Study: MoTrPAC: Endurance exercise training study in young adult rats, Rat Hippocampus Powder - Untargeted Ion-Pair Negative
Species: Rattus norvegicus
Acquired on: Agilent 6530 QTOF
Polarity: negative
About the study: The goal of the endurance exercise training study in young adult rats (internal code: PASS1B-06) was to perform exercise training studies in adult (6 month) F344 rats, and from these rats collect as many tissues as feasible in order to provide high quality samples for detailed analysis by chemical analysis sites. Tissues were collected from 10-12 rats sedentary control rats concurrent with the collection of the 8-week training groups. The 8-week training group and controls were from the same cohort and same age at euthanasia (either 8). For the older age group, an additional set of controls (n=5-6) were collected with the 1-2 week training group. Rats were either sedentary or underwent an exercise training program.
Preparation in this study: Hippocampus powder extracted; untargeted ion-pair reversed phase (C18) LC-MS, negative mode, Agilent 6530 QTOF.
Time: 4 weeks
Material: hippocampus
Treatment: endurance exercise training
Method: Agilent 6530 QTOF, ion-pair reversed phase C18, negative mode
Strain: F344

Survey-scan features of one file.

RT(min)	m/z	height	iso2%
16.55	1115.501	3.2e3	-
16.55	932.515	2.0e3	-
16.55	269.248	1.3e3	-
16.56	1083.025	3.4e3	-
16.56	937.578	1.5e3	-
16.56	1157.988	1.3e3	-
16.58	1094.012	2.0e3	-
16.58	880.503	1.5e3	-
16.58	748.485	1.2e3	-
16.58	410.161	1.2e3	-
16.61	795.547	1.1e3	-
16.63	464.315	3.5e3	-
16.63	572.310	1.3e3	-
16.64	459.328	1.4e3	-
16.64	495.305	1.1e3	-
16.64	1191.449	1.1e3	-
16.66	826.488	1.6e3	-
16.66	836.519	1.5e3	-
16.68	826.496	1.1e3	-
16.71	844.587	2.8e3	-
16.71	904.551	2.0e3	54
16.71	736.522	1.4e3	-
16.71	748.570	1.2e3	-
16.73	835.516	2.2e3	-
16.73	845.577	1.3e3	-
16.74	417.322	3.3e3	-
16.74	1106.472	1.7e3	-
16.74	920.499	1.1e3	-
16.76	544.281	2.6e3	24
16.76	820.555	2.5e3	-
16.76	891.536	1.9e3	-
16.79	415.323	1.1e3	-
16.81	886.572	1.4e3	-
16.81	818.530	1.3e3	-
16.83	458.332	1.3e3	-
16.84	494.329	1.4e3	-
16.84	369.302	1.3e3	-
16.84	789.547	1.1e3	-
16.86	848.527	3.9e3	-
16.86	899.532	1.1e3	-
16.88	817.568	2.5e3	-
16.88	933.525	2.3e3	-
16.88	1062.519	2.1e3	-
16.88	845.567	1.9e3	-
16.88	794.537	1.9e3	-
16.89	888.569	1.9e3	-
16.89	795.552	1.4e3	-
16.89	1094.014	1.1e3	-
16.91	791.519	2.1e3	-
16.91	852.538	1.4e3	-
16.91	484.278	1.4e3	-
16.91	778.577	1.4e3	-
16.93	812.507	1.2e3	-
16.94	793.536	3.1e3	-
16.94	833.572	1.1e3	-
16.96	903.468	2.3e3	-
16.96	830.520	1.8e3	-
16.96	915.531	1.6e3	-
16.96	1061.001	1.1e3	-
16.98	1018.011	3.0e3	-
16.98	793.582	2.1e3	-
16.98	814.556	1.7e3	-
16.98	610.407	1.4e3	-
16.98	792.517	1.4e3	-
16.98	613.384	1.3e3	-
16.98	1054.231	1.2e3	-
16.99	917.544	1.1e3	-
17.01	639.400	1.5e3	-
17.01	427.276	1.4e3	-
17.01	1060.501	1.4e3	-
17.01	737.529	1.2e3	-
17.03	428.251	3.9e3	-
17.03	465.176	2.6e3	-
17.03	510.254	2.6e3	-
17.03	782.548	1.9e3	-
17.03	617.227	1.8e3	-
17.03	538.197	1.8e3	-
17.03	507.279	1.6e3	-
17.03	536.227	1.1e3	-
17.04	649.527	4.4e3	-
17.04	1029.875	3.8e3	-
17.04	895.772	3.8e3	-
17.04	835.521	2.5e3	-
17.04	614.251	2.0e3	-
17.04	426.278	1.9e3	-
17.04	753.525	1.9e3	-
17.04	611.276	1.9e3	-
17.04	889.526	1.8e3	-
17.04	731.532	1.8e3	-
17.04	873.775	1.4e3	-
17.04	1070.811	1.4e3	-
17.04	877.551	1.2e3	-
17.04	561.486	1.1e3	-
17.08	613.560	4.0e3	-
17.08	652.501	2.9e3	-
17.08	756.500	2.8e3	-
17.08	359.296	2.1e3	-
17.08	1067.832	1.9e3	-
17.08	1011.859	1.8e3	54
17.08	494.330	1.7e3	-
17.09	425.277	4.3e3	-
17.09	535.223	3.9e3	-
17.09	1030.876	3.1e3	-
17.09	983.816	3.0e3	-
17.09	367.273	2.1e3	-
17.09	1069.602	1.5e3	-
17.09	735.510	1.5e3	-
17.09	734.506	1.4e3	-
17.09	620.201	1.4e3	-
17.09	513.233	1.4e3	-
17.09	856.541	1.1e3	-
17.09	570.330	1.1e3	-
17.09	636.424	1.1e3	-
17.11	959.465	2.0e3	-
17.11	834.582	1.3e3	-
17.13	918.478	2.5e3	-
17.13	947.971	2.2e3	-
17.13	615.543	2.0e3	-
17.13	826.495	1.2e3	-
17.13	958.482	1.1e3	-
17.14	937.487	2.2e3	-
17.14	957.474	1.9e3	-
17.14	814.562	1.8e3	-
17.14	572.312	1.4e3	-
17.14	927.461	1.3e3	-
17.16	958.965	2.1e3	-
17.16	394.258	1.7e3	-
17.16	955.594	1.1e3	-
17.18	564.345	4.0e3	-
17.18	817.575	2.5e3	-
17.18	391.286	1.9e3	-
17.18	1180.503	1.5e3	-
17.18	778.573	1.2e3	-
17.18	859.543	1.2e3	-
17.19	1105.037	3.2e3	-
17.19	815.550	1.3e3	-
17.19	977.911	1.2e3	-
17.21	1158.999	3.8e3	-
17.21	1065.534	2.4e3	-
17.21	959.619	1.3e3	-
17.23	901.579	1.3e3	-
17.23	898.600	1.2e3	-
17.23	863.557	1.1e3	-
17.24	1137.513	2.9e3	-
17.24	1115.019	1.6e3	-
17.24	1106.526	1.5e3	-
17.24	1118.514	1.4e3	-
17.24	1180.001	1.3e3	-
17.24	912.556	1.1e3	-
17.26	957.621	1.6e3	-
17.26	929.555	1.3e3	-
17.26	1158.515	1.2e3	-
17.28	446.331	3.6e3	-
17.28	819.637	2.4e3	-
17.28	882.518	1.2e3	-
17.31	839.562	1.1e3	-
17.33	734.616	1.4e3	-
17.33	883.533	1.3e3	-
17.33	773.584	1.1e3	-
17.34	472.346	3.4e3	-
17.34	864.497	2.1e3	-
17.34	857.554	1.6e3	-
17.34	933.501	1.6e3	-
17.38	863.489	2.4e3	-
17.38	725.623	1.4e3	-
17.38	960.526	1.2e3	-
17.39	864.594	2.2e3	-
17.39	1077.037	1.7e3	-
17.39	933.518	1.5e3	-
17.41	638.984	1.3e3	-
17.43	817.562	3.0e3	-
17.43	516.966	1.3e3	-
17.43	918.555	1.1e3	-
17.43	862.570	1.1e3	-
17.44	784.546	1.2e3	-
17.46	838.552	1.9e3	-
